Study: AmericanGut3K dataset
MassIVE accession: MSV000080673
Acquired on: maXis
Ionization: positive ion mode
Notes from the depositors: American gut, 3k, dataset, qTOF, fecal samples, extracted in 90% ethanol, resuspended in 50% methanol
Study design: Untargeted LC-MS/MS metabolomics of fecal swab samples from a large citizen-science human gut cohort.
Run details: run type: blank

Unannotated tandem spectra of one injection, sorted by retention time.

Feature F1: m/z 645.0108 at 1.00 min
25-100%	645.014,621.740,604.930,578.766,554.898,509.927,497.689,493.344,466.979,450.950,420.896,385.343,362.817,255.899

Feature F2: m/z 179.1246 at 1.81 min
25-100%	119.051
5-25%	157.976,119.158,118.085

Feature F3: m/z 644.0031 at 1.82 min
25-100%	644.009
5-25%	641.492,641.006,586.653,550.094,544.194,541.996,503.173,491.418,481.799,472.734,448.830,447.070,321.018

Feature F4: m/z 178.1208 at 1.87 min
25-100%	178.122
5-25%	158.967,119.049
0-5%	172.952,156.062,155.974,150.015,149.013,132.004,128.951

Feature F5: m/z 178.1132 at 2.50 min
25-100%	154.051,119.088,119.047
5-25%	137.959,130.998,98.098,91.052,79.022

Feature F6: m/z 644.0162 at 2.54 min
25-100%	644.015
5-25%	641.004,618.514,611.755,602.014,574.360,550.991,442.983,440.955,435.359,425.331,418.853,358.251,254.934

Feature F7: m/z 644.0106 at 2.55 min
25-100%	644.011
5-25%	640.996,615.682,603.189,520.992,475.727,455.980,412.149,403.852,371.959,364.097,323.084,290.892,80.951

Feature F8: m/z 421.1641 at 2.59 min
25-100%	364.145,363.159,357.403,347.038,339.211,338.998,338.830,321.121,313.213,276.912,263.953,255.795,225.936,180.930

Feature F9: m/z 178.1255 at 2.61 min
25-100%	174.984,171.944,150.064,150.010,149.017,139.154,131.003,125.970,125.031,123.119,119.051,117.067,92.060,91.054

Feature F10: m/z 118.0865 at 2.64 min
25-100%	118.086
5-25%	118.064,117.072,116.984,116.968

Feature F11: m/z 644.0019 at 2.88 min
25-100%	644.009
5-25%	641.005,619.227,602.028,594.852,577.189,525.430,487.942,465.215,460.969,446.283,381.921,345.915,191.088

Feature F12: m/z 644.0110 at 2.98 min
25-100%	644.014
5-25%	641.517,640.985,591.431,571.815,462.953,437.437,409.843,358.900,313.767,300.016,286.928,261.023,260.099

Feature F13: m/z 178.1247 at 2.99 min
25-100%	178.122
5-25%	152.027,134.968,132.100,122.109,119.047
0-5%	120.053,91.055

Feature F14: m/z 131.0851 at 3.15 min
25-100%	131.086
5-25%	113.968,90.902,86.098,84.959,82.981

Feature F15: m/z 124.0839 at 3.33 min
25-100%	124.086
5-25%	117.956,112.014

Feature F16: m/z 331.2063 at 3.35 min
25-100%	331.208
5-25%	329.195,328.899,309.025,301.958,295.030,293.239,270.124,250.984,215.052,139.077
0-5%	311.048,229.000,165.120

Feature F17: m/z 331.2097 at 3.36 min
25-100%	331.208
5-25%	329.198,227.208,207.134
0-5%	313.138,307.209,307.012,289.062,281.071,268.994,260.974,124.092,116.929,84.957

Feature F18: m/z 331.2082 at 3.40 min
25-100%	331.210
5-25%	329.211,329.179,298.109,298.071,295.053,255.057,231.007,192.945,175.026,168.049,140.065,123.057,111.892

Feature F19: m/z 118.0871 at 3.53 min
25-100%	118.085
0-5%	75.098

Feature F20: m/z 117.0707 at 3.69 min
25-100%	117.068,115.059,100.120
5-25%	113.965,112.954,102.950,93.037,90.946

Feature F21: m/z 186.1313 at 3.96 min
25-100%	181.124,163.115
5-25%	186.130,177.017,159.013,145.107,126.967,117.988,117.071,115.996,79.025,75.023
0-5%	181.162,84.957

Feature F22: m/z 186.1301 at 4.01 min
25-100%	181.123,163.113
5-25%	186.131,184.035,180.850,153.958,149.135,145.935,134.009,127.091,114.973,95.035,79.027,75.025

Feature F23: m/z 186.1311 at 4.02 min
25-100%	181.128,163.114,127.092
5-25%	186.130,181.089,164.123,135.940,133.970,127.075,121.068,119.994,107.055,83.084,75.026

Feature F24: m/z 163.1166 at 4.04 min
25-100%	160.075,149.065,145.106,140.976,139.972,137.057,119.971,109.016,84.960,75.993,74.931

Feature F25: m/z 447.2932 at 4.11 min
25-100%	447.294
0-5%	444.876,411.839,381.388,373.079,338.963,293.974,291.362,268.040,252.962,251.971,239.131,227.200,177.176

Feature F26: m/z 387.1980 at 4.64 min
25-100%	387.201
5-25%	385.223,352.901,341.191,325.021,307.984,290.104,283.965,206.974,188.026,186.872,160.006,136.006,130.894

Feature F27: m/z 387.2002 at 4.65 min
25-100%	387.198
5-25%	369.156,367.007,363.241,343.141,341.192,323.081,275.205,274.017,247.945,233.118,135.115,82.062
0-5%	113.057

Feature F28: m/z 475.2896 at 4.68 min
25-100%	475.292
5-25%	473.301,454.905,429.297,413.996,295.202,271.119,269.051,239.057,214.019,89.002
0-5%	430.289,372.994,232.910

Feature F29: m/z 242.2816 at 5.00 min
25-100%	224.222,214.887,171.124,159.068

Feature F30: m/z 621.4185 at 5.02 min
25-100%	621.418,540.006
5-25%	558.019,477.989,475.993,413.978,393.971,290.928,287.949,274.935,269.934,267.941,247.934,245.936
